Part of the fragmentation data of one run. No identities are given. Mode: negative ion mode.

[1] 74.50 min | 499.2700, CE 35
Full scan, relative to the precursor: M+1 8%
mz,intensity
484.4948,3
481.3346,9
469.4833,10
463.3266,8
462.1865,3
302.3048,51
301.2480,100
257.2751,16
214.2032,5

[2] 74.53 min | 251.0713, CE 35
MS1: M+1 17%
mz,intensity
236.2581,21
234.9138,6
233.2128,26
223.0494,81
222.1124,43
214.8394,50
209.2419,44
208.0570,63
207.0893,100
206.0985,5
193.1806,3
178.0948,3
170.9952,4
165.1071,3
136.8681,5
134.0950,4
97.0129,6
92.9203,3

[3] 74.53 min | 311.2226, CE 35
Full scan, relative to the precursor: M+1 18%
mz,intensity
296.1061,2
293.2598,100
291.3006,5
275.2275,55
267.1739,7
253.2462,7
251.1965,3
249.1812,6
235.2305,9
231.2738,2
223.2666,30
211.1757,7
201.1539,74
199.0520,2
183.0764,11
171.0067,16

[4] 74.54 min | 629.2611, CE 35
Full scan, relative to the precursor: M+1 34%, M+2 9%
mz,intensity
614.1714,6
611.2040,4
597.2828,100
593.2958,2
585.3056,40
583.1117,4
568.3857,4
553.3215,8
535.3658,5
527.3383,2
471.2670,3
432.3203,19
431.2986,20
430.4802,6
429.7155,5
418.3174,3
388.4071,14
386.2521,27

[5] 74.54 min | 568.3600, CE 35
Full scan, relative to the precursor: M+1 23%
mz,intensity
552.1590,2
549.5931,5
538.2224,3
532.0914,30
530.1772,3
521.8829,4
508.5472,100
507.9035,22
506.5287,2
496.2890,2
447.3539,2
436.3790,2
392.1737,3
327.0438,2
258.2310,2

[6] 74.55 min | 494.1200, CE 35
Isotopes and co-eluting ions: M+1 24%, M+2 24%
mz,intensity
479.1969,4
478.3658,3
476.4237,4
475.3604,2
458.3112,59
457.4083,42
456.2347,100
455.3209,22
450.3130,2
449.1667,3
447.5076,4

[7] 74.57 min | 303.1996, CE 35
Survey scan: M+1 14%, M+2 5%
mz,intensity
287.2977,3
285.2354,100

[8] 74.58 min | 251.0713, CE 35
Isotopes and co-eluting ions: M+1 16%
mz,intensity
249.1056,14
236.0939,18
235.2330,13
234.1578,32
233.1980,17
224.1062,43
223.1382,100
222.0000,34
216.9602,60
210.0438,16
209.2457,71
208.1312,51
207.1268,58
192.2338,14
184.1071,19
183.1225,29
181.1125,23
166.8098,25

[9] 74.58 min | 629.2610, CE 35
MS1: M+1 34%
mz,intensity
611.4589,2
597.8696,4
597.2589,100
585.2703,41
553.2527,19
476.1899,3
432.2715,17
431.2524,20
430.1761,21
387.7321,2
386.3211,21

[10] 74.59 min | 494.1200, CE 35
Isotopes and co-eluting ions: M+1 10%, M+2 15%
mz,intensity
478.9693,2
475.4952,3
465.4453,3
458.2703,65
457.3495,20
456.1644,100

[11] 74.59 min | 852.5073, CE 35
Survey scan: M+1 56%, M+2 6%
mz,intensity
810.7134,3
794.5872,51
793.5878,100
792.8193,23
782.4261,6
781.5789,6
701.3951,3
559.0328,4
533.4240,3
431.9490,3

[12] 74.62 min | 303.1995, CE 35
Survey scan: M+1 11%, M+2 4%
mz,intensity
287.2330,3
285.2268,100

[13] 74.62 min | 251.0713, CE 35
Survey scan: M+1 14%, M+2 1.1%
mz,intensity
236.2757,8
234.1607,10
225.2680,5
224.0111,18
223.0571,38
222.0999,22
216.9263,31
215.8617,10
209.1879,42
208.1237,45
207.1955,100
183.1009,7
181.1668,9
180.0451,7
179.1232,9
177.1350,6
168.8566,8
162.8751,9

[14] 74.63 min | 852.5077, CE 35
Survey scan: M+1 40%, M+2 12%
mz,intensity
816.3264,3
806.4901,2
793.6010,100
792.8882,53
787.9301,3
781.4067,7
754.3758,2
713.6418,3
701.4783,3
669.4825,6
577.4406,2

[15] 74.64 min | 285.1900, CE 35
mz,intensity
270.2191,2
269.1952,36
267.2462,87
257.2259,3
253.2474,4
249.1443,10
241.2103,100
239.1673,7
223.1985,5
212.9787,4

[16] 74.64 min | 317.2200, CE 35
mz,intensity
301.2598,3
299.2277,100
273.0267,3

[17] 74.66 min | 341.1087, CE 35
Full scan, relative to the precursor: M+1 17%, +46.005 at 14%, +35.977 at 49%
mz,intensity
326.1564,3
325.0977,21
323.3355,66
322.2134,13
313.0770,2
305.0092,6
296.7621,3
295.0653,5
280.9857,6
178.9699,100
160.8430,18
143.0461,14
131.0317,6
124.8733,4
118.9936,16
112.9706,20
100.9873,7

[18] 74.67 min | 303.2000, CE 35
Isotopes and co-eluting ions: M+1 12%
mz,intensity
285.2117,100

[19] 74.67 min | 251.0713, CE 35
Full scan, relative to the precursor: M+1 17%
mz,intensity
248.9869,13
237.0607,11
224.1238,50
223.1687,64
215.9086,11
210.0096,5
209.0041,37
208.1087,36
207.0322,100
204.9137,5
180.1632,29
179.1546,16
169.1822,7
167.8463,5
161.9692,17
146.0463,6
96.9496,20
83.0315,12

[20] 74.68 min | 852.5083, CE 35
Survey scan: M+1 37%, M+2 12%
mz,intensity
834.2098,2
815.7330,2
793.5434,100
792.7962,33
791.4128,3
781.5123,3
713.6068,7
701.5943,5

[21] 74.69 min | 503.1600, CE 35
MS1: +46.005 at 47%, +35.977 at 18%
mz,intensity
485.5592,16
484.9068,21
483.3059,12
468.1734,51
467.1489,37
466.1541,12
465.1274,14
460.7506,10
459.3084,54
457.1741,99
456.3084,16
443.3207,10
427.2054,11
413.2302,19
341.0959,16
323.1904,100
280.3003,12
220.9883,21

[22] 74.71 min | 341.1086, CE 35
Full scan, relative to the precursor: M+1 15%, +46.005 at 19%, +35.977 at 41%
mz,intensity
326.2930,9
325.3076,30
323.3560,100
322.3964,19
321.3748,6
309.2849,4
305.1374,11
299.1319,3
297.3198,20
280.9171,7
211.1894,4
179.0233,68
160.9270,12
148.9729,3
143.0887,17
130.9946,3
118.9709,13
112.9366,12

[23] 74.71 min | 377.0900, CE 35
mz,intensity
361.7832,16
359.2122,14
358.4268,12
348.1096,4
342.9951,5
341.2107,100
332.7179,8
331.3789,6
303.3013,12
281.0313,8
279.1615,4
262.8476,5
261.1351,4
251.1653,5
215.1154,10
179.1223,5
161.0538,35
123.9259,4

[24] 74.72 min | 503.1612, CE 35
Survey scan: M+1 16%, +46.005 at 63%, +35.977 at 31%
mz,intensity
488.1887,42
486.0586,6
485.0888,19
468.2892,100
467.4346,38
466.2307,10
465.1724,20
457.1943,39
444.4168,9
432.1490,6
413.4073,23
411.4375,8
367.2078,9
352.3156,6
323.3621,31
305.1312,9
221.0369,5
160.9923,6

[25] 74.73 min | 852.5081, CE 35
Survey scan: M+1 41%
mz,intensity
816.4984,3
808.3674,2
806.1717,2
793.5048,100
792.7526,31
781.3934,8
701.4675,9
669.4141,7

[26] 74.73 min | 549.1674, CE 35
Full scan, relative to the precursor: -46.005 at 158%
mz,intensity
534.1285,15
532.2068,8
531.5435,5
514.1456,71
512.1728,8
511.4988,4
506.3369,7
505.4703,12
504.4022,11
503.5391,7
490.2401,17
487.2648,5
478.0216,9
466.0942,5
458.4607,4
454.3135,100
219.8591,78
217.9750,4

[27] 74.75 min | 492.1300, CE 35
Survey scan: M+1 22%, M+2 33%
mz,intensity
456.2217,100
455.1687,19
454.2305,42

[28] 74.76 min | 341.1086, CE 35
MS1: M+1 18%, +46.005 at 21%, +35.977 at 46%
mz,intensity
327.2142,4
325.2906,24
324.2844,18
323.3222,100
322.2664,14
304.9254,7
297.1791,27
295.6850,4
294.9545,9
277.6947,4
183.1616,5
179.0450,78
161.0117,24
142.9948,26
125.0282,5
119.0019,18
112.9866,14
100.9993,8

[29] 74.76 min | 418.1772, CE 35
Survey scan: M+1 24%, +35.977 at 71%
mz,intensity
374.2569,100
359.2896,4
347.3474,3
320.1936,2

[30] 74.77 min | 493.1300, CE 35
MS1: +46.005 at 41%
mz,intensity
483.5785,2
458.2883,4
457.2189,67
456.2580,100
455.2406,29
454.2047,42

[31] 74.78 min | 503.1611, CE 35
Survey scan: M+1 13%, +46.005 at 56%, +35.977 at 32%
mz,intensity
489.2362,23
488.1458,23
485.3563,17
484.5387,17
469.8222,13
468.3505,100
467.2514,53
465.3167,23
459.4169,19
457.6972,12
457.0568,25
445.0333,13
443.9408,19
435.3088,11
361.0389,18
353.2761,14
323.1526,21
261.0408,14

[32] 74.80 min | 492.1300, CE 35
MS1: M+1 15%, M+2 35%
mz,intensity
456.2047,100
455.2656,24
454.2047,46

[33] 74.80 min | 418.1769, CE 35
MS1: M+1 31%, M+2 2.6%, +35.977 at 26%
mz,intensity
374.2231,100
359.2474,3
347.3685,3

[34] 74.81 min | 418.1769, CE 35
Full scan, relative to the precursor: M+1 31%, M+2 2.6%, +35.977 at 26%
mz,intensity
404.2724,3
375.2890,76
374.2492,100
359.2393,4
348.2681,3
347.2629,5
320.2872,4

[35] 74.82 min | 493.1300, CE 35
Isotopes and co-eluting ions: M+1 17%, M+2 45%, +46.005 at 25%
mz,intensity
478.3306,2
475.2149,4
458.3098,4
457.1938,56
456.2355,100
455.1985,29
454.1979,37
448.3011,2
447.5191,2

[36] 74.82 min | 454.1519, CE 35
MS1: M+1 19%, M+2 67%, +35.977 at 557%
mz,intensity
439.3008,27
437.3466,3
436.2140,4
435.2530,3
426.3533,3
425.3521,5
421.2414,2
419.3672,10
418.0677,4
417.1903,3
415.3796,5
407.2469,11
397.2164,3
393.4046,2
364.3580,2
341.1643,2
243.2495,2
200.8083,100

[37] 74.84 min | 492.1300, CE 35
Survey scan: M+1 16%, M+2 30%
mz,intensity
456.2199,100
455.2337,30
454.1740,42

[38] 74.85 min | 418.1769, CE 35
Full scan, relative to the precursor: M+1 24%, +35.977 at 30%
mz,intensity
374.2553,100
359.3569,4
347.2465,3

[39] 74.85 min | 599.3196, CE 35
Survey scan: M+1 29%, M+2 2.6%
mz,intensity
581.3997,9
580.3868,4
576.4173,3
571.6647,4
563.1780,6
555.3847,12
554.3178,17
553.0841,4
525.8266,6
437.2728,6
419.3350,100
346.1796,5
333.1650,5
330.9267,4
315.1537,67
268.0429,5
241.0624,80
223.0640,5

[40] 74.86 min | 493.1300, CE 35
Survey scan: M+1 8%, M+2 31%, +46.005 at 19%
mz,intensity
475.1499,6
458.0857,4
457.2227,96
456.2369,100
455.1968,49
454.2226,35
449.2409,4
447.3094,3

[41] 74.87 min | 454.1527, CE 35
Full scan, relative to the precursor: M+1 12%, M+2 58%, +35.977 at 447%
mz,intensity
439.1994,34
437.1234,4
436.2828,7
435.3255,7
419.2994,20
418.2884,6
417.3456,5
415.7949,7
411.2547,4
409.2323,4
408.3531,5
407.1882,7
313.1399,4
257.0327,4
218.8590,3
215.8493,5
201.9204,4
200.9323,100

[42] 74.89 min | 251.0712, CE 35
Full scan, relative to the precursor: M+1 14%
mz,intensity
236.0089,8
235.0545,10
233.1806,46
224.0851,10
223.1658,85
222.1218,49
214.9280,31
208.1466,69
207.0994,100
204.9343,8
195.1598,12
193.1649,5
188.9367,9
181.1099,6
179.0622,8
160.8678,9
106.0365,4
96.9235,7

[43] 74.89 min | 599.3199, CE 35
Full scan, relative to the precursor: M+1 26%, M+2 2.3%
mz,intensity
563.2402,3
555.2643,4
554.2959,3
552.9412,4
437.2957,2
419.3084,51
315.1067,45
283.3195,100
241.0683,34
223.0746,3

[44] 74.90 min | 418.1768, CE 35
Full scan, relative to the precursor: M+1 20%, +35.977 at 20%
mz,intensity
375.2386,70
374.2404,100
360.3329,2
359.2603,4
320.3083,3

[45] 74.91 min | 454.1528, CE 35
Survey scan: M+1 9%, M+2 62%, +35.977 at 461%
mz,intensity
439.3583,30
436.1497,4
435.3948,6
419.4093,14
418.2866,13
417.3273,5
416.1295,2
411.2597,4
407.3143,18
396.3011,2
382.8304,3
345.9287,5
285.1887,3
229.0102,5
219.0013,3
215.8401,8
201.9576,4
200.8952,100

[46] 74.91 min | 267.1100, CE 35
mz,intensity
251.9543,75
250.0375,4
249.1557,89
240.1122,4
239.2005,100
238.1389,18
237.0914,28
234.2980,5
225.1658,11
224.1885,59
223.1199,26
212.1189,8
211.0924,12
210.1277,4
209.0199,7
135.0704,5
134.0149,3
120.0154,4

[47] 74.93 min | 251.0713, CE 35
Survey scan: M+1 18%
mz,intensity
235.2593,7
233.0665,41
223.2059,90
222.0365,40
215.8376,20
214.8494,100
209.1592,57
208.1072,70
207.1660,97
184.9225,11
182.9644,17
181.0992,25
173.9448,11
171.8003,26
165.0430,24
160.9369,8
149.0952,8
126.9074,9

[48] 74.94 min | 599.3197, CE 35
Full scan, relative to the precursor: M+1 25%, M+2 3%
mz,intensity
564.2589,3
563.3304,2
555.5730,3
553.7325,2
419.3642,47
315.0714,32
283.2843,100
241.0978,29

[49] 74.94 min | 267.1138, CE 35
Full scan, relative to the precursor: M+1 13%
mz,intensity
267.1124,13
251.9831,63
249.2220,82
247.1497,3
240.2104,4
239.1431,100
238.1704,10
237.0684,26
230.8687,4
225.2122,14
224.1008,75
223.0998,28
212.2050,8
211.1429,8
210.0084,3
196.1323,3
133.9096,4
120.0207,5

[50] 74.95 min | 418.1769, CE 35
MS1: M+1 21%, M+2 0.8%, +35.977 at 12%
mz,intensity
375.2560,72
374.2438,100
360.3280,3
359.2583,3
348.2368,2
347.2815,3

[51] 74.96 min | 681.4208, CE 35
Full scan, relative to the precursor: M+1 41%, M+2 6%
mz,intensity
666.3779,2
649.4125,9
635.5794,100
634.9664,16

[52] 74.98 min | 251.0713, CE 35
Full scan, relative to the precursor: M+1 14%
mz,intensity
235.0273,13
233.2728,14
224.2131,11
223.1747,100
222.0874,32
214.8773,53
209.9847,12
209.0916,22
208.1104,85
207.0238,70
206.1593,13
195.1869,9
192.9891,13
180.9679,9
179.0276,14
174.2233,13
167.1616,12
150.9975,14

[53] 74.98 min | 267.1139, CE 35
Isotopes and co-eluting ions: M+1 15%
mz,intensity
252.1317,72
251.1603,8
249.2103,100
240.1578,14
239.1203,99
238.1948,27
237.1195,27
225.2439,12
224.1087,78
223.0561,41
221.1543,4
212.2013,3
211.0955,11
210.2550,5
196.1205,4
148.0308,4
134.0055,5
120.0147,6

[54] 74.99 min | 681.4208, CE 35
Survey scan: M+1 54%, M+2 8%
mz,intensity
648.9246,5
635.4365,100
582.5278,2

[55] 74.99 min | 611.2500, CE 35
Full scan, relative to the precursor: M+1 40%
mz,intensity
596.1035,4
583.2686,2
567.3389,10
566.2411,5
565.2984,7
549.2075,9
546.7452,2
504.4501,4
404.3795,4
371.1570,77
359.1397,100
343.2682,6
331.3004,3
327.2458,66
297.2672,5
285.0407,2
265.1915,7
239.2191,2

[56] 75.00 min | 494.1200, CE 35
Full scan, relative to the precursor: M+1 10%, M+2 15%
mz,intensity
476.1049,5
459.2229,4
458.3026,51
457.3746,26
456.1017,100
450.3070,2

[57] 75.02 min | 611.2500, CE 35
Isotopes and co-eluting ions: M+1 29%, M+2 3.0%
mz,intensity
593.3050,2
583.4893,3
575.2747,2
567.6683,3
566.4115,7
549.2803,8
542.6652,3
523.2721,3
505.4435,2
386.2762,4
371.2358,62
359.1960,100
331.3331,2
327.2629,43
283.3040,7
265.1690,2
239.2643,2
180.1752,5

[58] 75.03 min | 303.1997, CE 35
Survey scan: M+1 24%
mz,intensity
287.2476,2
285.1889,100

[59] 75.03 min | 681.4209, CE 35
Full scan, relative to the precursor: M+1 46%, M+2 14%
mz,intensity
663.6469,3
649.2768,6
635.5295,100
621.3650,3
583.2344,3

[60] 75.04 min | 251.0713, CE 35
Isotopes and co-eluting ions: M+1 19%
mz,intensity
237.0830,61
234.1227,45
224.1265,100
223.0548,74
221.1020,16
219.0444,14
216.8779,73
215.8272,12
215.0303,8
209.2085,58
207.0608,45
205.9072,8
205.0718,18
189.1964,16
181.2307,9
180.0609,12
165.0683,10
162.9087,10

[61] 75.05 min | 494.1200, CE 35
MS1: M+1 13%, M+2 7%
mz,intensity
479.2899,5
476.3684,4
475.3365,4
459.1836,2
458.3022,64
457.1577,23
456.2373,100
455.2425,11
450.3853,4
440.2840,2

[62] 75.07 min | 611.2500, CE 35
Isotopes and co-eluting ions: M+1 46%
mz,intensity
596.5904,2
593.4196,4
583.1489,6
567.4581,9
566.2769,5
565.2485,8
549.4588,2
429.8958,5
404.2460,9
371.2388,93
359.2161,100
327.2661,47
315.1517,2
283.2621,5
265.0004,2
253.1623,4
237.1728,3
206.1410,6

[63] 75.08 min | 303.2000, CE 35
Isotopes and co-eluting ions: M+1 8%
mz,intensity
287.2863,3
285.2204,100

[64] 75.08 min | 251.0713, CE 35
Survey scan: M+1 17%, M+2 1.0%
mz,intensity
237.1060,65
233.2269,18
224.0646,38
223.1308,100
222.0732,11
217.0752,18
216.2609,16
214.8707,10
210.2126,12
209.1389,51
208.0872,39
207.1520,63
183.2132,17
179.0278,16
166.0575,15
165.1481,11
162.8654,21
162.0924,16

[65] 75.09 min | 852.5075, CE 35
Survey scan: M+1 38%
mz,intensity
793.5650,100
792.6422,24
781.3720,8
748.1563,2
713.4273,6
701.5009,7
669.6507,4

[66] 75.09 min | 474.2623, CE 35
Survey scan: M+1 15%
mz,intensity
460.3800,3
459.4123,3
456.1021,4
438.1490,7
436.3600,6
430.4757,5
429.5222,2
277.2415,100

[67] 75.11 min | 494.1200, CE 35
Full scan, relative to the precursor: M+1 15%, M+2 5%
mz,intensity
479.0573,3
459.1778,4
458.1815,68
457.1724,45
456.2093,100
455.2817,18
449.3133,3

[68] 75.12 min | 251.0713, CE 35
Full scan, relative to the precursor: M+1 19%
mz,intensity
249.0862,8
237.1397,11
233.1106,15
224.2857,75
223.2780,100
222.1253,26
216.8974,30
216.0190,22
214.8191,16
210.0341,13
209.2154,68
208.1105,55
207.1310,10
206.2188,10
195.0455,33
192.1155,12
181.2312,13
117.1149,11

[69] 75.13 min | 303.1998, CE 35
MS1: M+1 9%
mz,intensity
287.2268,2
285.2138,100

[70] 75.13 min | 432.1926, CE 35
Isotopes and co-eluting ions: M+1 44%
mz,intensity
418.3122,2
417.3145,2
414.3459,4
413.2926,3
404.2691,6
396.1823,4
394.2516,8
388.3640,100
372.0616,2
360.3512,3
285.2116,57
265.1428,3
253.2350,25
241.2257,40
239.2278,5
134.1266,8

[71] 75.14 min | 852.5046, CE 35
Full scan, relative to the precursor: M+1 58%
mz,intensity
835.3885,3
833.9684,4
806.5724,3
793.4525,100
792.6851,19
781.4850,8
763.6052,2
713.5905,2
701.5840,16
669.4008,3
588.3147,2
525.1307,2

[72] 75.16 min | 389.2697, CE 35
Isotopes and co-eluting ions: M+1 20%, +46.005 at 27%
mz,intensity
374.1825,46
373.0651,26
372.1915,16
371.2210,100
361.3872,13
354.2056,13
353.1649,19
345.0989,14
343.2015,29
331.0226,12
328.3271,14
327.3655,57
311.3784,12
289.1034,33
287.1492,14
247.0787,19
219.0835,15
157.1519,15

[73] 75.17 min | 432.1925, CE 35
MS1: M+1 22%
mz,intensity
417.1864,5
416.2979,5
414.2116,4
404.1528,14
396.1914,3
394.0698,3
388.3124,100
285.1677,66
253.1810,28
241.1926,50
239.2328,8
238.0015,3
134.0224,9

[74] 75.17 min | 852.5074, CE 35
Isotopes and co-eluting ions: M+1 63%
mz,intensity
816.0341,5
793.5668,100
792.5971,22
790.6607,3
781.5798,3
713.5272,4
701.3696,8
669.4253,2
525.4495,3

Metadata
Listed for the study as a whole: food metagenome, blank sample
Mass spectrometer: LTQ-FT (Thermo Fisher Scientific)
Sample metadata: organism: food metagenome; food: Pork sausage Vienna
Dataset: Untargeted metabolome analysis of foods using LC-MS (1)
